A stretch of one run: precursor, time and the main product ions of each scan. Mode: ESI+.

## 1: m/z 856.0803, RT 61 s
mass_to_charge = { 233.0812, 235.0580, 236.0626, 237.0623, 239.0909, 241.1432, 622.0202, 644.0096, 645.0086 };
ab = { 54, 999, 145, 29, 30, 22, 24, 346, 54 };

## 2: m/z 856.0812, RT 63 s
mass_to_charge = { 233.0746, 235.0579, 236.0612, 237.0681, 239.0874, 239.1255, 644.0112, 645.0108 };
ab = { 39, 999, 143, 18, 42, 15, 244, 47 };

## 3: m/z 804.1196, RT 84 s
mass_to_charge = { 181.0836, 182.0872, 183.0988, 184.1033, 644.0131, 645.0177 };
ab = { 806, 81, 999, 86, 236, 51 };

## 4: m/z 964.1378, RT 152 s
mass_to_charge = { 140.0663, 343.1189, 344.1253, 644.0120, 645.0107 };
ab = { 42, 144, 40, 999, 136 };

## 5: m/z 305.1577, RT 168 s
mass_to_charge = { 94.0413, 98.9756, 122.0362, 123.0417, 137.0600, 138.0634, 147.0447, 151.0374, 153.0705, 181.0640, 209.0592, 213.0925, 241.0847, 305.1583 };
ab = { 13, 15, 120, 29, 999, 64, 16, 27, 26, 47, 26, 33, 29, 762 };

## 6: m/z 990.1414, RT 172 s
mass_to_charge = { 369.1157, 370.1180, 644.0209, 645.0118 };
ab = { 999, 213, 175, 49 };

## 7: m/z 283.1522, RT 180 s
mass_to_charge = { 143.0840, 165.9956, 167.0692, 181.0508, 183.0334, 201.0451, 205.1336, 217.0721, 219.0576, 242.0548, 265.1452, 267.1591, 281.1419, 283.1513 };
ab = { 55, 66, 70, 90, 100, 90, 57, 73, 55, 59, 94, 82, 119, 999 };

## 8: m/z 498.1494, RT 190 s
mass_to_charge = { 153.0547, 154.0611, 158.9986, 167.0715, 169.0476, 170.0579, 185.0812, 186.0841, 201.0080, 206.0568, 207.0635, 209.0808, 223.0539, 227.0918, 259.0647, 268.0686, 283.1514, 317.0841, 369.1141, 385.0792, 403.0905, 471.1127 };
ab = { 237, 54, 41, 52, 45, 80, 999, 93, 68, 45, 52, 65, 44, 59, 98, 55, 73, 206, 42, 70, 74, 112 };

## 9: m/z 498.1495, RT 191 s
mass_to_charge = { 153.0557, 154.0634, 167.0686, 169.0463, 170.0573, 185.0810, 194.0585, 206.0536, 219.0170, 227.0910, 239.0889, 275.0714, 283.1506, 301.0809, 317.0843, 369.1151, 375.1981, 376.2077, 441.1789, 471.1135, 495.1480, 496.1501 };
ab = { 162, 78, 67, 51, 68, 899, 64, 86, 56, 112, 60, 57, 140, 84, 234, 70, 195, 69, 86, 136, 999, 311 };

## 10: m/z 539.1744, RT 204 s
mass_to_charge = { 151.0402, 167.0714, 239.0857, 263.0864, 265.1410, 267.1221, 277.1004, 279.1219, 281.1013, 281.1366, 282.1424, 283.1525, 284.1547, 339.1750, 407.1335, 419.2267, 420.2255, 421.2325, 459.2183, 469.1777, 537.1626, 539.1749 };
ab = { 25, 18, 21, 10, 20, 14, 9, 21, 11, 107, 16, 268, 25, 11, 14, 167, 21, 11, 13, 14, 19, 999 };

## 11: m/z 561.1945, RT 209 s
mass_to_charge = { 163.0385, 181.0465, 205.0437, 249.1143, 265.1059, 268.0799, 277.1073, 279.1219, 281.1379, 283.1510, 299.1427, 307.1175, 315.0871, 323.1491, 337.1212, 399.1409, 400.1443, 401.1607, 481.2610, 482.2638, 559.1844, 561.1960 };
ab = { 57, 68, 87, 53, 67, 54, 61, 57, 153, 193, 95, 108, 63, 130, 50, 145, 95, 100, 686, 124, 51, 999 };

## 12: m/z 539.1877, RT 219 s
mass_to_charge = { 175.0374, 181.0493, 191.0719, 205.0477, 234.0858, 235.0929, 249.1120, 250.1158, 257.1349, 267.1562, 281.1371, 283.1547, 293.1327, 295.1508, 297.1711, 305.1354, 307.1159, 307.1512, 309.1299, 311.1543, 323.1435, 539.1872 };
ab = { 273, 108, 46, 37, 53, 52, 305, 49, 69, 258, 39, 72, 68, 122, 50, 50, 156, 85, 97, 44, 45, 999 };

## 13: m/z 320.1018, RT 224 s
mass_to_charge = { 91.0530, 98.0703, 98.9757, 109.0647, 127.0761, 135.0792, 136.0782, 144.0539, 147.0499, 158.0685, 159.0771, 159.0954, 164.0696, 167.0344, 167.0682, 173.0603, 181.0512, 183.0312, 219.0994, 249.1110, 303.1183, 305.1422 };
ab = { 241, 304, 218, 203, 194, 211, 333, 185, 189, 198, 270, 299, 999, 239, 511, 243, 578, 185, 216, 243, 234, 317 };

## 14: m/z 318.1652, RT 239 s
mass_to_charge = { 97.0644, 98.9738, 121.1010, 123.0464, 129.0709, 137.0616, 149.0616, 149.0951, 157.0596, 162.1027, 163.1125, 181.0494, 187.1064, 191.0663, 197.0171, 199.1213, 201.0070, 219.0173, 225.0870, 229.1458, 252.1979, 271.0938 };
ab = { 164, 422, 250, 199, 168, 156, 166, 217, 179, 159, 220, 999, 168, 171, 148, 156, 291, 426, 158, 158, 330, 171 };

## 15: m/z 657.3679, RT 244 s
mass_to_charge = { 151.0406, 181.0491, 192.0385, 205.0454, 279.0860, 291.1219, 307.1522, 308.1551, 309.1167, 321.1217, 323.1492, 325.1621, 325.1978, 341.1558, 351.1796, 353.1956, 354.1969, 369.2220, 370.2313, 387.1126, 655.2396, 657.3675 };
ab = { 40, 44, 40, 39, 40, 58, 76, 34, 40, 34, 52, 43, 37, 43, 73, 120, 70, 40, 79, 60, 36, 999 };

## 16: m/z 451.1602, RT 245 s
mass_to_charge = { 137.0600, 139.0767, 151.0403, 167.0692, 181.0500, 181.0833, 209.0475, 227.0588, 245.0749, 263.0793, 265.1439, 267.1524, 272.1555, 433.2192, 434.2203, 435.2372, 435.2747, 436.2386, 448.2041, 449.2124, 449.2520, 451.1579 };
ab = { 286, 124, 134, 130, 155, 92, 122, 204, 93, 189, 115, 88, 106, 161, 107, 297, 158, 118, 91, 999, 399, 995 };

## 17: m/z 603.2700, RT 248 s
mass_to_charge = { 181.0510, 209.0497, 227.0600, 228.0641, 233.0762, 245.0705, 246.0738, 263.0811, 264.0843, 281.0910, 307.1520, 395.2057, 397.1517, 415.1647, 416.1681, 417.1706, 419.1601, 433.1765, 434.1782 };
ab = { 14, 15, 261, 22, 24, 440, 47, 420, 53, 33, 18, 27, 12, 999, 219, 44, 11, 40, 12 };

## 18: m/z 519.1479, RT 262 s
mass_to_charge = { 133.1007, 135.0804, 151.0743, 161.0604, 161.0955, 177.0467, 181.0502, 191.1055, 191.1433, 206.0551, 233.0781, 237.0807, 267.1243, 269.1349, 279.0800, 283.1003, 302.0996, 335.0765, 399.1723, 516.2501, 517.2615, 519.1482 };
ab = { 76, 47, 57, 62, 65, 56, 46, 46, 71, 45, 55, 47, 71, 47, 52, 78, 47, 75, 48, 71, 89, 999 };

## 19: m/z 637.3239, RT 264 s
mass_to_charge = { 251.1250, 271.1467, 323.1806, 335.1847, 343.1663, 344.1737, 345.1764, 346.1794, 351.1764, 367.2117, 468.2513, 469.2578, 470.2618, 512.2403, 513.2406, 637.3245 };
ab = { 10, 18, 13, 19, 380, 999, 229, 24, 13, 11, 28, 183, 46, 134, 33, 432 };

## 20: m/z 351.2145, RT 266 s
mass_to_charge = { 135.0791, 148.0767, 165.0911, 166.0859, 167.0692, 191.0682, 194.0834, 207.1398, 231.1523, 235.0945, 236.0995, 251.1248, 277.1045, 291.1170, 293.1371, 293.1755, 333.2048, 334.2077, 335.1871, 349.1624, 349.1955, 351.2143 };
ab = { 22, 25, 14, 36, 19, 13, 15, 25, 25, 260, 27, 13, 52, 13, 31, 23, 196, 33, 13, 194, 88, 999 };

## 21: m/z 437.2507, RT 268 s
mass_to_charge = { 109.0687, 125.0954, 135.0798, 137.0587, 149.0588, 151.0743, 165.0939, 167.0704, 249.1489, 251.1219, 321.1300, 323.1468, 335.1434, 377.1932, 379.2072, 417.2225, 419.2427, 420.2293, 421.2231, 434.2287, 435.2371, 437.2517 };
ab = { 13, 14, 14, 18, 20, 14, 13, 33, 19, 26, 15, 17, 14, 13, 16, 36, 39, 19, 15, 19, 539, 999 };

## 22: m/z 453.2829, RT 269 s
mass_to_charge = { 139.0760, 147.1178, 165.0896, 207.1432, 251.1243, 267.1184, 293.1352, 295.1536, 335.1468, 337.1654, 433.2252, 433.2574, 434.2244, 435.2079, 435.2458, 435.2766, 436.2361, 450.2159, 450.2503, 451.2321, 451.2648, 453.2825 };
ab = { 14, 11, 21, 13, 23, 11, 15, 22, 13, 14, 28, 34, 14, 11, 18, 32, 11, 25, 36, 525, 501, 999 };

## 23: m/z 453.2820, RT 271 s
mass_to_charge = { 123.0812, 140.0674, 143.1056, 195.1011, 209.0773, 235.0951, 241.0790, 251.1252, 335.1441, 351.2155, 393.1888, 393.2238, 433.2218, 434.2194, 435.2416, 435.2672, 436.2782, 450.2170, 450.2527, 451.2332, 451.2640, 453.2823 };
ab = { 11, 10, 10, 9, 14, 9, 9, 14, 19, 10, 10, 13, 40, 9, 25, 34, 15, 28, 20, 446, 466, 999 };

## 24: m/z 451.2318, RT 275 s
mass_to_charge = { 237.1083, 251.1273, 273.2204, 274.2257, 277.0993, 295.1520, 335.1461, 391.2095, 393.1885, 393.2254, 430.3328, 431.3363, 433.2207, 433.2575, 435.2697, 436.2750, 448.2052, 448.2333, 448.3409, 449.2178, 449.2522, 451.2322 };
ab = { 27, 45, 38, 43, 41, 30, 101, 36, 42, 31, 149, 64, 51, 82, 75, 30, 33, 30, 49, 400, 453, 999 };

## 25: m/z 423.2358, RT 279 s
mass_to_charge = { 95.0495, 105.0686, 107.0848, 123.0412, 123.0805, 165.0927, 245.1382, 267.1193, 283.1516, 305.1298, 307.1522, 309.1657, 351.2146, 361.2298, 363.1833, 405.1845, 405.2307, 407.2029, 420.2060, 420.2444, 421.2213, 423.2351 };
ab = { 60, 48, 47, 49, 50, 50, 48, 47, 70, 53, 88, 74, 77, 47, 45, 60, 45, 59, 53, 86, 627, 999 };

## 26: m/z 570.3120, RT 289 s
mass_to_charge = { 123.0421, 125.0962, 137.0604, 140.0705, 153.0915, 163.0774, 167.0710, 217.0849, 243.1246, 249.1583, 291.1576, 335.1833, 353.1910, 412.3287, 430.3295, 451.2293, 510.2866, 523.2286, 549.2770, 567.3174, 568.3246, 570.3056 };
ab = { 146, 88, 113, 93, 99, 90, 149, 82, 112, 82, 90, 112, 94, 109, 87, 96, 155, 136, 97, 999, 430, 233 };

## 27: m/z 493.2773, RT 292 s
mass_to_charge = { 99.0443, 123.0822, 124.0850, 125.0961, 139.0748, 147.0837, 151.0777, 167.1070, 245.1371, 249.1477, 251.1256, 335.1486, 335.1790, 351.1822, 435.2440, 473.2523, 475.2398, 475.2636, 476.2737, 490.2745, 491.2634, 493.2785 };
ab = { 26, 40, 25, 33, 22, 23, 30, 25, 35, 24, 75, 29, 26, 22, 27, 38, 32, 38, 31, 27, 618, 999 };

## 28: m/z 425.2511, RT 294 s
mass_to_charge = { 109.1022, 121.0656, 123.0436, 123.0803, 125.0959, 135.0824, 147.1188, 151.1146, 167.0692, 181.1265, 195.1015, 197.0801, 207.0989, 209.1169, 267.1209, 307.1545, 351.2160, 377.1951, 405.2183, 422.2274, 423.2367, 425.2516 };
ab = { 69, 86, 112, 68, 88, 121, 71, 79, 141, 66, 71, 86, 64, 90, 171, 81, 266, 71, 99, 148, 999, 581 };

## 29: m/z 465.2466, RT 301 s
mass_to_charge = { 165.0889, 181.0854, 207.1024, 251.1248, 263.1276, 265.1429, 267.1196, 307.1498, 335.1863, 349.1662, 349.1989, 350.1640, 363.1743, 405.2278, 407.2048, 409.2160, 445.2616, 447.2461, 449.2552, 462.2291, 463.2669, 465.2467 };
ab = { 60, 61, 85, 130, 56, 82, 59, 57, 58, 192, 65, 84, 58, 71, 119, 56, 65, 59, 79, 71, 999, 914 };

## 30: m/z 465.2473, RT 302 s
mass_to_charge = { 149.0561, 156.0122, 163.0747, 193.1241, 207.1004, 209.1152, 225.1125, 247.1315, 251.1257, 253.1443, 265.1408, 293.1367, 307.0887, 347.1855, 349.1660, 349.2008, 351.1778, 447.2383, 449.2526, 462.2533, 463.2686, 465.2462 };
ab = { 75, 54, 61, 50, 81, 72, 56, 52, 321, 45, 122, 96, 47, 55, 104, 66, 61, 92, 76, 110, 999, 768 };

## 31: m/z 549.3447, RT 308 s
mass_to_charge = { 181.0493, 227.1586, 251.1291, 299.1764, 300.1839, 301.1883, 302.1892, 309.1664, 335.1505, 335.1798, 349.1978, 351.1782, 395.2071, 424.2611, 425.2678, 426.2714, 435.2319, 493.2763, 533.3130, 547.2868, 547.3264, 549.3430 };
ab = { 10, 19, 10, 594, 999, 208, 19, 11, 10, 14, 13, 11, 11, 110, 185, 53, 12, 13, 10, 68, 54, 332 };

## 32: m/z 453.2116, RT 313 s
mass_to_charge = { 125.0978, 209.0801, 227.0603, 235.0955, 245.0728, 249.1447, 251.1257, 265.1078, 291.1595, 293.1381, 301.1001, 309.1675, 310.1710, 335.1843, 336.1889, 349.2007, 393.2295, 433.2597, 434.2585, 450.2548, 451.2676, 453.2108 };
ab = { 17, 58, 24, 48, 19, 18, 123, 20, 37, 21, 27, 109, 24, 77, 23, 19, 40, 111, 21, 64, 889, 999 };

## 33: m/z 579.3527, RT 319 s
mass_to_charge = { 123.0412, 267.1555, 335.1803, 363.2177, 379.2077, 421.2489, 435.2403, 437.2471, 461.2516, 463.2689, 464.2692, 465.2817, 505.2804, 507.2978, 519.2935, 521.3089, 522.3167, 523.3268, 559.3229, 576.3252, 577.3345, 579.3510 };
ab = { 26, 35, 35, 27, 39, 23, 23, 33, 38, 104, 55, 79, 29, 27, 40, 78, 28, 74, 23, 94, 726, 999 };

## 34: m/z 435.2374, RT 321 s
mass_to_charge = { 123.0827, 125.0981, 149.0969, 175.1101, 177.0890, 195.0992, 227.1288, 235.0950, 235.1338, 249.1451, 291.1969, 293.1376, 319.1561, 335.1520, 375.2159, 377.1935, 417.2305, 417.2631, 418.2675, 433.2216, 433.2560, 435.2388 };
ab = { 23, 22, 23, 23, 22, 28, 32, 37, 30, 25, 35, 86, 34, 21, 28, 25, 62, 110, 27, 495, 576, 999 };

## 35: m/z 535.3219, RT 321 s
mass_to_charge = { 165.0879, 177.0555, 251.1277, 291.1540, 309.1697, 319.1528, 335.1848, 377.1941, 379.2100, 393.1944, 417.2234, 419.2061, 419.2417, 475.2325, 475.2654, 477.2772, 517.3117, 519.3268, 532.2949, 533.2754, 533.3073, 535.3228 };
ab = { 32, 67, 39, 34, 42, 34, 37, 48, 52, 53, 33, 74, 104, 36, 44, 52, 48, 40, 31, 417, 509, 999 };

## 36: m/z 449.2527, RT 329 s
mass_to_charge = { 125.0956, 171.1030, 191.1058, 193.1183, 227.1288, 235.0943, 245.1367, 249.1135, 278.1399, 291.1585, 307.1522, 309.1678, 333.1700, 335.1856, 351.2157, 393.2290, 393.2566, 431.2462, 433.2622, 447.2363, 447.2734, 449.2524 };
ab = { 101, 61, 75, 69, 121, 50, 60, 85, 68, 55, 73, 66, 73, 61, 69, 51, 64, 66, 67, 515, 559, 999 };

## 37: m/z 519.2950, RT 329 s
mass_to_charge = { 125.0989, 137.0605, 153.0909, 179.1053, 227.1277, 233.1157, 245.0707, 251.1232, 319.1498, 333.1689, 335.1770, 361.1967, 363.2170, 403.2113, 405.2254, 419.2380, 459.2703, 499.2622, 501.2804, 516.2663, 517.2797, 519.2939 };
ab = { 31, 20, 24, 21, 24, 22, 21, 29, 29, 22, 21, 32, 35, 54, 25, 23, 23, 25, 35, 27, 366, 999 };

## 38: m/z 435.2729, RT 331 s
mass_to_charge = { 97.1013, 125.0961, 145.1009, 163.1110, 171.1023, 207.1041, 209.0786, 227.1284, 235.0926, 245.1395, 249.1485, 251.1297, 277.1422, 293.1362, 319.1931, 389.2363, 415.2419, 417.2628, 432.2489, 433.2208, 433.2568, 435.2725 };
ab = { 37, 102, 38, 22, 49, 28, 22, 102, 28, 39, 41, 30, 26, 28, 34, 23, 27, 25, 24, 594, 653, 999 };

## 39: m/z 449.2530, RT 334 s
mass_to_charge = { 105.0692, 109.0636, 109.1015, 149.0556, 183.1036, 191.1053, 193.1210, 227.1266, 249.1486, 263.1290, 279.1580, 307.1540, 309.1676, 333.2034, 349.2026, 351.2138, 363.2163, 389.2005, 433.2573, 447.2383, 447.2710, 449.2520 };
ab = { 39, 41, 38, 35, 37, 53, 159, 45, 76, 54, 79, 68, 40, 76, 41, 181, 40, 35, 44, 486, 395, 999 };

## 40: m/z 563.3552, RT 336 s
mass_to_charge = { 125.0970, 133.1024, 195.0994, 251.1260, 295.1517, 335.1796, 349.1656, 351.1810, 363.2156, 405.2232, 421.2539, 445.2594, 447.2705, 449.2589, 449.2907, 504.3094, 505.3150, 507.3174, 547.3176, 560.3290, 561.3379, 563.3555 };
ab = { 28, 18, 17, 27, 18, 21, 18, 17, 23, 25, 21, 29, 29, 19, 26, 18, 32, 26, 19, 44, 436, 999 };

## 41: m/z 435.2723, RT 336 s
mass_to_charge = { 109.0634, 125.0959, 139.1123, 151.1115, 186.0339, 204.0434, 209.0782, 227.1277, 249.1467, 251.1269, 265.1451, 291.1567, 291.1978, 317.1754, 335.1853, 375.2193, 389.2345, 417.2603, 432.2485, 433.2234, 433.2567, 435.2731 };
ab = { 19, 22, 25, 18, 28, 18, 23, 23, 23, 20, 19, 19, 21, 23, 20, 19, 32, 32, 22, 247, 459, 999 };

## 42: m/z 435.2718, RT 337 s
mass_to_charge = { 109.1016, 124.0858, 125.0979, 139.1122, 147.1202, 165.0932, 186.0320, 204.0427, 227.1261, 246.1480, 249.1454, 279.1624, 294.1211, 317.1740, 375.2171, 389.2319, 417.2604, 419.2449, 432.2477, 433.2225, 433.2565, 435.2729 };
ab = { 10, 9, 19, 10, 9, 11, 13, 11, 10, 12, 24, 10, 8, 16, 9, 19, 23, 10, 16, 181, 267, 999 };

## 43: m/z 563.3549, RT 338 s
mass_to_charge = { 167.0719, 227.1284, 233.1130, 237.1128, 245.1433, 251.1267, 265.1404, 335.1822, 349.1691, 349.2005, 363.2142, 445.2498, 447.2701, 449.2597, 449.2874, 503.2998, 505.3149, 507.3282, 545.3452, 560.3266, 561.3410, 563.3564 };
ab = { 21, 28, 22, 21, 21, 54, 23, 20, 22, 22, 26, 20, 39, 25, 37, 27, 49, 23, 23, 49, 498, 999 };

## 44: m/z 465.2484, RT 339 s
mass_to_charge = { 99.0464, 119.0867, 125.0970, 133.1004, 147.1169, 193.1235, 217.1465, 225.1129, 249.1109, 249.1488, 250.1143, 265.1445, 267.1223, 305.1372, 321.1634, 335.1820, 347.1848, 349.2000, 405.2282, 462.2567, 463.2675, 465.2486 };
ab = { 51, 56, 82, 52, 53, 50, 61, 73, 505, 94, 52, 62, 97, 213, 61, 58, 73, 56, 53, 107, 998, 999 };

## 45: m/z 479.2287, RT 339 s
mass_to_charge = { 119.0852, 123.0430, 123.0813, 125.0986, 133.1010, 153.0932, 161.0977, 167.0682, 167.1082, 177.0922, 179.1083, 193.1234, 251.1277, 263.1238, 307.1514, 323.1756, 351.2181, 459.2844, 461.2530, 476.2702, 477.2823, 479.2264 };
ab = { 56, 38, 58, 54, 55, 34, 34, 39, 46, 59, 35, 36, 56, 46, 35, 38, 42, 36, 48, 102, 543, 999 };

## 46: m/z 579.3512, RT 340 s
mass_to_charge = { 125.0975, 155.1069, 165.0924, 335.1820, 337.1992, 353.1928, 363.2153, 379.2184, 405.2250, 419.2429, 420.2478, 421.2554, 435.2360, 437.2539, 461.2510, 463.2697, 519.2933, 521.3110, 561.3351, 576.3252, 577.3362, 579.3512 };
ab = { 44, 33, 37, 42, 32, 30, 106, 68, 34, 37, 35, 46, 43, 81, 84, 122, 82, 73, 32, 145, 800, 999 };

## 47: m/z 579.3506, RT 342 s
mass_to_charge = { 193.1217, 221.1197, 227.1284, 335.1813, 337.2017, 363.2166, 377.1947, 379.2082, 403.2065, 405.2289, 421.2591, 435.2347, 437.2520, 461.2518, 463.2663, 464.2718, 477.2823, 519.2956, 521.3110, 576.3215, 577.3367, 579.3514 };
ab = { 41, 32, 36, 52, 31, 104, 39, 40, 30, 30, 46, 73, 80, 80, 166, 50, 30, 76, 105, 113, 999, 989 };

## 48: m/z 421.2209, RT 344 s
mass_to_charge = { 93.0728, 107.0863, 123.0419, 131.0857, 133.1012, 137.0943, 205.0839, 207.1037, 211.0941, 233.1149, 234.1234, 249.1460, 250.1555, 251.1275, 279.1530, 319.1920, 363.2198, 401.2396, 405.2308, 418.2326, 419.2420, 421.2228 };
ab = { 17, 24, 25, 15, 21, 15, 19, 16, 70, 133, 21, 15, 17, 17, 16, 16, 27, 18, 18, 36, 999, 211 };

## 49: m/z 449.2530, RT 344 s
mass_to_charge = { 125.0964, 139.1120, 149.0592, 149.0968, 167.1081, 171.1004, 185.1189, 191.1030, 193.1219, 203.1236, 227.1289, 241.1438, 259.1519, 261.1474, 349.1982, 351.2164, 429.2493, 433.2560, 446.2284, 447.2386, 447.2724, 449.2527 };
ab = { 117, 135, 60, 61, 59, 92, 72, 64, 138, 61, 123, 171, 68, 87, 105, 103, 91, 83, 100, 515, 999, 886 };

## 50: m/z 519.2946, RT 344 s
mass_to_charge = { 107.0874, 123.0426, 125.0959, 135.0828, 153.0936, 167.0685, 195.1015, 249.1469, 319.1522, 331.1532, 333.1700, 333.2052, 361.1999, 363.2167, 377.1995, 401.2278, 461.2540, 501.3168, 516.2618, 516.3008, 517.2801, 519.2957 };
ab = { 43, 34, 35, 28, 25, 24, 27, 28, 24, 24, 39, 28, 49, 114, 34, 24, 27, 48, 42, 24, 561, 999 };

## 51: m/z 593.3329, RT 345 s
mass_to_charge = { 123.0822, 125.0971, 171.1023, 189.1146, 193.1212, 227.1283, 245.1396, 249.1472, 377.1973, 379.2118, 380.2134, 419.2412, 435.2348, 451.2324, 453.2517, 477.2491, 479.2588, 535.2907, 537.3025, 590.3127, 591.3167, 593.3353 };
ab = { 93, 112, 142, 105, 84, 279, 198, 87, 155, 328, 101, 94, 135, 129, 90, 173, 86, 91, 129, 108, 961, 999 };

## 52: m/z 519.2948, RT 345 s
mass_to_charge = { 121.1026, 125.0961, 153.0888, 163.1129, 171.1034, 227.1282, 247.1314, 307.1504, 317.1695, 333.1710, 335.1816, 361.1973, 363.2143, 403.2136, 405.2250, 459.2676, 463.2662, 501.2770, 516.2661, 517.2803, 517.3075, 519.2943 };
ab = { 43, 67, 26, 28, 33, 30, 30, 31, 35, 67, 27, 63, 100, 29, 37, 29, 33, 66, 39, 604, 508, 999 };

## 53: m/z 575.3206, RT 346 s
mass_to_charge = { 123.0810, 125.0959, 157.0870, 165.0910, 209.1188, 293.1762, 319.1934, 335.1854, 361.2041, 363.2136, 405.2234, 417.2297, 419.2398, 435.2338, 437.2503, 461.2552, 463.2670, 477.2824, 519.2959, 521.3050, 573.3017, 575.3236 };
ab = { 59, 90, 69, 56, 74, 58, 62, 105, 59, 104, 63, 81, 57, 131, 104, 126, 123, 56, 134, 164, 415, 999 };

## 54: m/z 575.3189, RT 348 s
mass_to_charge = { 123.0828, 125.0946, 165.0923, 171.1001, 213.1151, 227.1316, 249.1461, 335.1823, 361.2036, 363.2144, 379.2072, 417.2299, 419.2334, 435.2385, 437.2509, 461.2520, 463.2761, 517.2778, 519.2948, 521.3096, 573.3050, 575.3215 };
ab = { 70, 71, 62, 68, 71, 90, 67, 63, 101, 107, 61, 62, 66, 87, 53, 104, 91, 70, 127, 143, 463, 999 };

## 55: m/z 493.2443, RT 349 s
mass_to_charge = { 125.0960, 149.0963, 165.0907, 167.0707, 171.1019, 211.0955, 223.1342, 245.1376, 249.1103, 250.1123, 267.1230, 305.1376, 306.1444, 317.1718, 333.1643, 335.1811, 433.2523, 490.2477, 490.2827, 491.2669, 491.2951, 493.2433 };
ab = { 72, 51, 32, 50, 35, 40, 33, 60, 569, 75, 40, 188, 50, 32, 44, 45, 33, 44, 65, 323, 287, 999 };

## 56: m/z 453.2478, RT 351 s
mass_to_charge = { 125.0978, 133.1025, 135.0831, 137.0958, 145.1028, 147.1196, 155.1057, 163.1145, 165.0885, 165.1258, 173.0978, 175.1112, 209.1148, 265.1412, 267.1217, 291.1573, 335.1850, 351.2173, 433.2604, 450.2596, 451.2688, 453.2478 };
ab = { 37, 41, 47, 51, 40, 42, 37, 65, 38, 37, 37, 37, 96, 56, 54, 49, 90, 75, 57, 152, 999, 532 };

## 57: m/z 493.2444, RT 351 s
mass_to_charge = { 111.0809, 119.0864, 121.1007, 123.0807, 125.0951, 133.1008, 137.0606, 149.0947, 167.0715, 175.1139, 183.1010, 249.1099, 249.1481, 305.1346, 309.1678, 333.1651, 379.2073, 433.2537, 490.2850, 491.2635, 491.2973, 493.2450 };
ab = { 54, 45, 50, 68, 84, 51, 60, 69, 46, 45, 53, 129, 44, 46, 43, 57, 46, 61, 84, 532, 521, 999 };

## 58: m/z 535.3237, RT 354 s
mass_to_charge = { 125.0947, 184.0724, 193.1210, 249.1493, 291.1579, 309.1707, 319.1520, 333.1672, 334.1768, 335.1812, 377.1951, 393.2249, 419.2439, 420.2468, 433.2577, 475.2688, 477.2809, 517.3215, 518.3280, 532.2974, 533.3088, 535.3251 };
ab = { 64, 89, 57, 89, 56, 102, 69, 57, 43, 81, 80, 116, 205, 60, 51, 45, 78, 45, 48, 87, 725, 999 };

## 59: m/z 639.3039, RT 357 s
mass_to_charge = { 125.0962, 163.1113, 171.1052, 209.1203, 211.0949, 225.0765, 227.1273, 409.2261, 423.2021, 433.1880, 437.2189, 439.2361, 451.1977, 453.2147, 455.2264, 467.2325, 579.3293, 595.3067, 636.3746, 637.3262, 637.3655, 639.3044 };
ab = { 47, 63, 53, 46, 65, 79, 87, 52, 51, 44, 79, 37, 99, 89, 69, 53, 49, 55, 140, 201, 296, 999 };

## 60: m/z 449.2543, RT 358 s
mass_to_charge = { 109.0659, 123.0412, 123.0797, 127.0776, 135.0790, 151.0734, 163.0723, 175.0748, 231.1001, 233.1135, 247.1319, 249.1491, 251.1249, 263.1650, 289.1427, 291.1552, 333.1688, 363.2129, 391.2423, 446.2632, 447.2727, 449.2531 };
ab = { 36, 41, 38, 40, 44, 38, 37, 60, 37, 46, 37, 51, 37, 34, 35, 35, 32, 67, 41, 55, 999, 506 };

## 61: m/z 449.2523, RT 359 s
mass_to_charge = { 123.0441, 135.0807, 147.0817, 149.0936, 167.0676, 193.1192, 195.0989, 205.1233, 209.1180, 227.1289, 249.1501, 251.1263, 265.1424, 305.1747, 333.2075, 335.1826, 363.2135, 391.2378, 429.2260, 447.2423, 447.2716, 449.2549 };
ab = { 98, 79, 62, 68, 71, 75, 112, 72, 64, 95, 73, 68, 60, 80, 80, 187, 95, 70, 61, 683, 999, 884 };

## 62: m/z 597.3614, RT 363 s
mass_to_charge = { 125.0966, 135.0825, 166.0978, 189.0892, 191.1069, 211.0946, 227.1290, 245.1371, 293.1754, 335.1824, 335.2245, 351.2180, 379.2094, 409.1862, 409.2594, 437.2168, 439.2305, 479.2610, 579.3573, 594.3309, 595.3476, 597.3622 };
ab = { 47, 22, 28, 21, 23, 24, 51, 25, 23, 20, 20, 22, 32, 89, 36, 49, 37, 24, 42, 73, 393, 999 };

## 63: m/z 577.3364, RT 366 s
mass_to_charge = { 125.0970, 171.1025, 193.1212, 227.1283, 245.1387, 249.1444, 335.1866, 361.1960, 363.2158, 364.2225, 417.2291, 419.2424, 421.2575, 435.2455, 437.2524, 461.2538, 463.2667, 519.2984, 521.3147, 574.3125, 575.3206, 577.3345 };
ab = { 67, 88, 101, 186, 102, 72, 87, 99, 198, 60, 60, 106, 64, 87, 75, 119, 176, 67, 101, 99, 837, 999 };

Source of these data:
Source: Homo sapiens
MS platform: maXis
Preparation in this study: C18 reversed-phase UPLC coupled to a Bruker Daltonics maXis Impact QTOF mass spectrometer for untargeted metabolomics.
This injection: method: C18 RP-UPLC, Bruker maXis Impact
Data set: ONR Fecal match - ONR Plasma match
